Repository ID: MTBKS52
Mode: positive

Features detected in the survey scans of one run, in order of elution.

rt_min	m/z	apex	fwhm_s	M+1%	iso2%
4.46	141.959	3.0e1	4	-	-
4.47	111.019	2.8e1	11	-	-
4.47	209.083	1.5e1	4	-	-
4.49	737.416	4.1e1	3	-	-
4.49	612.173	3.5e1	5	32	-
4.51	186.959	2.4e1	3	-	-
4.51	514.905	1.9e1	4	-	-
4.51	127.043	8.1e0	4	-	-
4.51	448.586	5.1e0	4	-	-
4.52	778.058	8.0e0	3	-	-
4.52	567.209	7.1e0	3	-	-
4.52	111.520	7.1e0	6	-	-
4.53	102.011	6.1e0	3	-	-
4.54	332.219	4.6e1	4	-	-
4.54	141.962	4.3e1	18	-	-
4.55	143.954	5.1e0	4	-	-
4.57	128.954	4.3e1	14	-	-
4.57	235.185	1.9e1	5	-	-
4.58	159.967	1.3e1	4	-	-
4.58	771.180	9.1e0	4	-	-
4.59	786.221	1.8e1	3	-	-
4.60	130.009	9.1e0	3	-	-
4.60	100.506	9.1e0	6	-	-
4.60	114.970	8.6e0	4	-	-
4.60	156.970	5.9e0	5	-	-
4.61	111.022	3.4e1	13	-	-
4.61	111.983	1.0e1	4	-	-
4.62	611.175	3.7e1	5	-	-
4.62	591.165	1.3e1	4	-	-
4.63	625.179	3.2e1	3	-	-
4.64	539.227	3.0e1	3	-	-
4.64	137.062	2.5e1	4	-	-
4.64	639.171	1.7e1	4	-	-
4.65	596.178	4.1e1	7	-	-
4.67	609.195	4.6e1	2	-	-
4.67	165.058	4.5e1	3	-	-
4.67	506.182	9.2e0	3	-	-
4.68	148.052	3.2e1	3	-	-
4.68	159.965	8.1e0	6	-	-
4.68	209.078	1.3e1	4	-	-
4.69	565.165	2.5e1	8	-	-
4.71	158.008	1.5e1	5	-	-
4.71	102.015	8.1e0	5	-	-
4.71	533.184	7.7e0	4	-	-
4.72	316.058	1.6e1	3	-	-
4.73	448.104	3.3e1	5	-	-
4.73	831.233	3.0e1	4	-	-
4.74	735.894	2.0e1	4	-	-
4.74	235.180	8.1e0	5	-	-
4.75	159.971	1.0e1	4	-	-
4.76	344.259	3.3e1	4	-	-
4.76	110.019	1.4e1	10	-	-
4.76	154.999	9.1e0	4	-	-
4.76	789.230	8.1e0	4	-	-
4.78	112.017	1.7e1	8	-	-
4.78	365.200	1.2e1	4	-	-
4.79	787.202	3.4e1	3	-	-
4.79	111.985	1.9e1	5	-	-
4.79	186.963	3.1e1	12	-	-
4.80	100.009	4.1e0	4	-	-
4.81	128.955	3.7e1	4	-	-
4.81	115.967	1.1e1	4	-	-
4.82	114.973	9.1e0	3	-	-
4.83	375.005	4.7e1	4	-	-
4.84	851.270	2.0e1	3	-	-
4.85	815.208	3.3e1	3	59	-
4.85	834.231	2.1e1	3	-	-
4.85	829.180	1.8e1	3	-	-
4.85	757.204	1.2e1	5	58	-
4.85	1625.373	3.4e1	3	68	-
4.85	828.188	3.0e1	4	-	-
4.85	448.096	1.5e1	4	-	-
4.85	231.051	1.3e1	3	-	-
4.86	1542.455	2.9e1	3	-	-
4.86	840.151	1.5e1	3	-	-
4.86	110.023	1.2e1	8	-	-
4.87	793.197	4.4e1	4	-	-
4.87	479.115	2.7e1	5	-	-
4.87	785.187	2.6e1	4	-	-
4.87	209.153	2.1e1	2	-	-
4.87	1564.344	1.4e1	5	-	-
4.88	211.142	1.4e1	4	-	-
4.88	1597.355	1.3e1	3	-	-
4.88	681.111	7.1e0	4	-	-
4.89	649.089	2.7e1	3	-	-
4.89	413.075	2.6e1	5	-	-
4.89	798.186	2.5e1	4	-	-
4.89	386.133	2.0e1	3	-	-
4.90	509.132	2.7e1	4	-	-
4.91	117.935	8.1e0	4	-	-
4.93	171.995	1.2e1	5	-	-
4.95	581.165	3.9e1	5	-	-
4.95	794.209	1.1e1	3	-	-
4.96	112.019	1.6e1	8	-	-
4.96	394.197	8.9e0	6	-	-
4.96	495.130	2.7e1	3	-	-
4.96	846.182	1.6e1	3	-	-
4.97	596.177	3.5e1	8	-	-
4.97	331.157	1.6e1	3	-	-
4.97	992.307	1.2e1	3	-	-
4.98	186.963	3.8e1	11	-	-
5.00	578.166	3.7e1	5	-	-
5.01	546.132	2.6e1	4	-	-
5.01	524.246	1.1e1	3	-	-
5.01	112.959	1.0e1	5	-	-
5.01	141.960	3.8e1	8	-	-
5.02	701.185	2.8e1	3	-	-
5.02	531.167	1.8e1	3	-	-
5.03	565.148	2.9e1	4	-	-
5.03	773.199	1.0e1	3	-	-
5.04	209.160	3.0e1	3	-	-
5.04	269.169	5.1e0	3	-	-
5.05	193.094	6.4e0	3	-	-
5.05	149.951	5.7e0	5	-	-
5.07	589.191	1.8e1	5	-	-
5.07	139.979	8.1e0	3	-	-
5.07	110.018	1.5e1	10	-	-
5.07	114.978	1.2e1	4	-	-
5.07	184.989	7.1e0	5	-	-
5.08	112.015	1.6e1	5	-	-
5.08	154.993	1.4e1	3	-	-
5.08	111.985	1.3e1	6	-	-
5.09	141.962	4.3e1	17	-	-
5.09	581.169	7.1e0	3	-	-
5.09	126.967	5.4e0	4	-	-
5.11	463.158	1.8e1	3	-	-
5.11	115.969	1.4e1	6	-	-
5.11	149.956	6.1e0	4	-	-
5.11	117.934	6.1e0	4	-	-
5.12	358.275	2.5e1	3	-	-
5.13	209.159	4.4e1	3	-	-
5.13	186.961	3.9e1	15	-	-
5.13	409.169	1.6e1	2	-	-
5.13	137.102	1.5e1	3	-	-
5.13	112.959	1.2e1	6	-	-
5.13	401.176	1.1e1	3	-	-
5.14	371.211	2.8e1	3	-	-
5.14	570.194	1.6e1	3	-	-
5.16	639.189	3.5e1	5	-	-
5.16	102.095	7.1e0	3	-	-
5.18	799.180	3.4e1	4	-	-
5.18	578.146	9.0e0	4	-	-
5.18	143.042	8.1e0	4	-	-
5.18	114.979	5.7e0	3	-	-
5.22	357.137	2.1e1	4	-	-
5.22	112.967	7.1e0	5	-	-
5.22	792.403	4.1e0	3	-	-
5.23	105.035	3.0e1	3	-	-
5.23	235.008	9.1e0	3	-	-
5.23	401.159	2.4e1	5	-	-
5.23	123.049	2.2e1	4	-	-
5.23	761.286	1.5e1	2	-	-
5.23	102.099	5.1e0	4	-	-
5.24	891.198	4.1e1	3	-	-
5.25	171.999	9.1e0	4	-	-
5.26	110.024	1.7e1	3	-	-
5.26	550.247	1.2e1	5	-	-
5.26	241.884	5.1e0	6	-	-
5.28	830.193	3.1e1	5	-	-
5.28	1007.253	2.2e1	5	-	-
5.28	1023.204	1.2e1	4	-	-
5.29	1531.336	4.3e1	3	-	-
5.29	525.129	3.8e1	3	-	-
5.29	1008.189	3.2e1	6	-	-
5.29	758.214	2.9e1	4	-	-
5.29	877.163	1.1e1	4	-	-
5.30	541.128	1.1e1	3	-	-
5.32	522.239	1.9e1	5	-	-
5.32	158.005	1.7e1	3	-	-
5.33	112.018	2.0e1	19	-	-
5.33	546.047	1.0e1	6	-	-
5.34	815.222	2.1e1	4	-	-
5.34	139.996	1.3e1	4	-	-
5.34	159.967	1.1e1	5	-	-
5.35	149.137	1.8e1	4	-	-
5.35	801.221	1.8e1	6	-	-
5.35	115.968	1.7e1	17	-	-
5.37	186.961	3.6e1	5	-	-
5.38	126.955	9.1e0	5	-	-
5.39	171.992	1.4e1	4	-	-
5.39	112.961	1.0e1	4	-	-
5.41	100.509	1.5e1	4	-	-
5.42	110.022	1.3e1	8	-	-
5.42	130.005	8.1e0	5	-	-
5.43	520.237	1.5e1	5	-	-
5.43	145.934	1.2e1	5	-	-
5.44	141.963	4.1e1	19	-	-
5.44	684.204	2.4e1	4	-	-
5.46	719.231	4.6e1	3	-	-
5.46	588.080	8.1e0	6	-	-
5.47	139.998	7.1e0	5	-	-
5.47	859.158	7.1e0	5	-	-
5.49	625.203	5.1e0	5	-	-
5.50	186.962	4.0e1	8	-	-
5.50	773.248	1.5e1	6	-	-
5.50	112.021	1.2e1	5	-	-
5.51	714.210	4.5e1	4	-	-
5.51	671.203	2.9e1	4	-	-
5.51	114.974	1.4e1	4	-	-
5.51	102.093	1.0e1	6	-	-
5.52	169.980	1.4e1	5	-	-
5.52	102.016	9.1e0	3	-	-
5.54	112.959	1.1e1	5	-	-
5.54	145.935	9.1e0	3	-	-
5.55	835.275	2.7e1	5	-	-
5.56	401.148	5.6e0	8	-	-
5.57	595.304	4.5e1	4	-	-
5.57	666.223	3.2e1	3	54	-
5.57	635.302	1.9e1	3	-	-
5.57	800.185	5.2e0	4	-	-
5.58	241.888	9.1e0	3	-	-
5.59	112.016	2.3e1	10	-	-
5.59	154.993	1.5e1	5	-	-
5.60	111.520	8.1e0	3	-	-
5.61	110.019	1.4e1	14	-	-
5.61	100.011	5.1e0	3	-	-
5.63	468.241	3.1e1	4	-	-
5.64	493.142	4.5e1	7	-	-
5.64	111.977	1.1e1	6	-	-
5.64	112.963	1.1e1	3	-	-
5.65	141.960	4.1e1	8	-	-
5.65	158.009	1.3e1	6	-	-
5.65	149.953	8.7e0	3	-	-
5.65	159.962	8.1e0	8	-	-
5.65	165.979	5.1e0	3	-	-
5.66	563.297	1.5e1	4	-	-
5.67	102.094	8.1e0	4	-	-
5.67	111.514	4.1e0	4	-	-
5.67	159.967	1.2e1	6	-	-
5.67	463.117	5.1e0	5	-	-
5.68	126.961	1.2e1	4	-	-
5.69	112.016	2.2e1	7	-	-
5.70	671.208	1.4e1	5	-	-
5.70	142.973	5.1e0	4	-	-
5.70	876.372	4.1e0	4	-	-
5.71	515.244	3.1e1	4	-	-
5.71	169.976	1.4e1	7	-	-
5.71	130.008	9.1e0	8	-	-
5.71	114.976	7.1e0	3	-	-
5.71	731.237	6.1e0	3	-	-
5.72	579.140	4.0e1	4	-	-
5.72	791.302	1.3e1	4	-	-
5.72	431.197	9.1e0	5	-	-
5.73	143.957	7.1e0	7	-	-
5.73	111.518	4.8e0	4	-	-
5.74	139.992	1.0e1	6	-	-
5.74	149.026	5.1e0	3	-	-
5.75	171.990	7.1e0	3	-	-
5.75	131.976	5.1e0	4	-	-
5.76	112.964	1.3e1	4	-	-
5.77	635.288	1.9e1	4	-	-
5.77	549.149	1.2e1	5	-	-
5.77	845.261	6.1e0	6	-	-
5.78	497.205	2.1e1	3	-	-
5.78	111.984	1.7e1	10	-	-
5.79	666.227	3.9e1	4	54	-
5.80	186.957	4.1e1	5	-	-
5.80	145.931	1.1e1	3	-	-
5.80	651.283	7.1e0	2	-	-
5.81	100.510	1.5e1	11	-	-
5.81	115.966	1.4e1	6	-	-
5.81	241.892	9.1e0	5	-	-
5.82	102.019	6.7e0	4	-	-
5.83	143.960	9.1e0	4	-	-
5.83	156.969	7.1e0	3	-	-
5.84	112.018	2.1e1	12	-	-
5.86	159.969	1.0e1	7	-	-
5.88	1124.625	6.1e0	4	-	-
5.90	121.031	2.5e1	4	-	-
5.91	182.982	1.6e1	6	-	-
5.91	171.158	8.1e0	5	-	-
5.92	358.148	3.0e1	4	-	-
5.92	158.005	1.7e1	9	-	-
5.92	117.936	1.1e1	4	-	-
5.92	130.014	9.1e0	3	-	-
5.93	1476.810	6.1e0	5	-	-
5.94	115.969	1.7e1	6	-	-
5.94	341.143	1.4e1	4	-	-
5.95	171.996	1.1e1	5	-	-
5.97	102.090	5.2e0	4	-	-
5.98	115.962	1.5e1	8	-	-
5.98	145.932	1.4e1	6	-	-
5.98	100.509	1.4e1	5	-	-
5.99	143.964	8.6e0	6	-	-
5.99	1123.818	5.1e0	5	-	-
6.00	112.019	2.9e1	3	-	-
6.02	469.115	3.1e1	5	-	-
6.02	171.997	1.4e1	7	-	-
6.04	158.004	1.7e1	4	-	-
6.04	112.959	1.1e1	6	-	-
6.04	102.035	4.1e0	6	-	-
6.05	775.215	4.5e1	3	-	-
6.06	755.242	6.1e0	4	-	-
6.06	1149.143	6.1e0	4	-	-
6.07	186.962	4.4e1	8	-	-
6.07	827.284	9.7e0	4	-	-
6.08	139.980	7.6e0	5	-	-
6.09	140.990	6.6e0	6	-	-
6.11	1209.485	7.6e0	4	-	-
6.11	629.132	3.2e1	5	-	-
6.11	156.971	1.4e1	5	-	-
6.12	779.294	7.1e0	5	-	-
6.13	143.962	9.1e0	8	-	-
6.14	570.349	2.6e1	4	31	-
6.15	211.142	2.1e1	4	-	-
6.15	126.962	8.1e0	3	-	-
6.15	112.517	5.1e0	8	-	-
6.16	169.982	1.9e1	8	-	-
6.16	112.963	1.8e1	6	-	-
6.17	1123.288	1.6e1	3	-	-
6.17	171.996	1.1e1	3	-	-
6.18	112.517	5.1e0	8	-	-
6.19	115.969	2.1e1	9	-	-
6.19	102.097	6.1e0	4	-	-
6.20	824.352	2.9e1	4	-	-
6.20	662.317	9.1e0	4	-	-
6.21	140.998	7.1e0	3	-	-
6.22	111.522	7.9e0	4	-	-
6.22	115.076	1.0e1	5	-	-
6.23	110.018	1.9e1	18	-	-
6.23	159.967	1.4e1	4	-	-
6.23	143.969	1.2e1	5	-	-
6.23	184.993	5.1e0	4	-	-
6.24	114.974	1.4e1	16	-	-
6.25	102.089	7.2e0	2	-	-
6.27	171.998	1.5e1	5	-	-
6.27	139.992	1.1e1	6	-	-
6.27	142.981	6.1e0	5	-	-
6.27	126.956	5.1e0	6	-	-
6.27	271.197	5.1e0	5	-	-
6.28	287.063	3.6e1	5	-	-
6.28	176.975	9.1e0	6	-	-
6.29	131.969	6.1e0	3	-	-
6.30	179.146	4.5e1	6	-	-
6.30	137.971	5.1e0	6	-	-
6.31	161.137	2.6e1	5	-	-
6.31	257.232	1.4e1	5	-	-
6.31	113.014	5.1e0	5	-	-
6.32	169.982	1.9e1	7	-	-
6.32	139.985	1.5e1	4	-	-
6.33	301.258	3.7e1	4	-	-
6.33	481.316	3.6e1	4	-	-
6.33	158.004	1.7e1	9	-	-
6.33	100.510	1.6e1	9	-	-
6.33	110.015	1.2e1	4	-	-
6.33	142.969	8.1e0	4	-	-
6.33	475.136	1.0e1	4	-	-
6.35	182.981	1.1e1	3	-	-
6.35	102.089	4.4e0	4	-	-
6.36	145.933	1.1e1	7	-	-
6.38	102.019	1.2e1	3	-	-
6.40	547.294	3.6e1	6	-	-
6.40	201.010	9.1e0	4	-	-
6.43	115.969	1.9e1	5	-	-
6.44	729.194	2.2e1	3	-	-
6.45	100.011	4.1e0	5	-	-
6.47	110.016	1.8e1	5	-	-
6.47	184.987	1.0e1	6	-	-
6.47	113.015	5.1e0	5	-	-
6.49	895.269	1.2e1	3	-	-
6.49	142.969	6.1e0	4	-	-
6.50	102.095	9.9e0	8	-	-
6.52	115.968	1.8e1	5	-	-
6.52	699.194	1.7e1	6	-	-
6.53	111.981	2.0e1	3	-	-
6.54	141.965	4.7e1	4	-	-
6.55	171.991	1.1e1	5	-	-
6.55	184.982	1.0e1	6	-	-
6.56	191.138	5.1e0	4	-	-
6.57	145.933	1.6e1	5	-	-
6.59	126.962	6.1e0	7	-	-
6.60	114.978	1.0e1	4	-	-
6.60	730.363	9.1e0	4	-	-
6.60	800.284	2.3e1	5	-	-
6.61	567.309	2.6e1	3	-	-
6.61	100.511	1.7e1	10	-	-
6.61	102.026	9.1e0	5	-	-
6.62	566.220	8.1e0	4	-	-
6.62	117.965	7.1e0	4	-	-
6.63	115.969	1.8e1	9	-	-
6.63	112.520	5.1e0	5	-	-
6.63	113.014	5.1e0	5	-	-
6.65	729.373	1.6e1	6	-	-
6.65	110.022	1.9e1	4	-	-
6.65	301.262	1.3e1	9	-	-
6.69	159.966	1.3e1	4	-	-
6.70	139.995	1.5e1	5	-	-
6.70	229.043	5.1e0	4	-	-
6.72	102.095	6.9e0	2	-	-
6.74	158.003	1.8e1	6	-	-
6.75	186.957	4.1e1	4	-	-
6.75	112.018	3.6e1	25	-	-
6.75	241.887	1.6e1	5	-	-
6.76	258.883	1.2e1	4	-	-
6.76	126.959	9.1e0	7	-	-
6.76	156.970	1.1e1	3	-	-
6.78	115.966	2.2e1	7	-	-
6.78	184.984	1.5e1	4	-	-
6.80	154.995	1.9e1	9	-	-
6.80	182.987	1.7e1	4	-	-
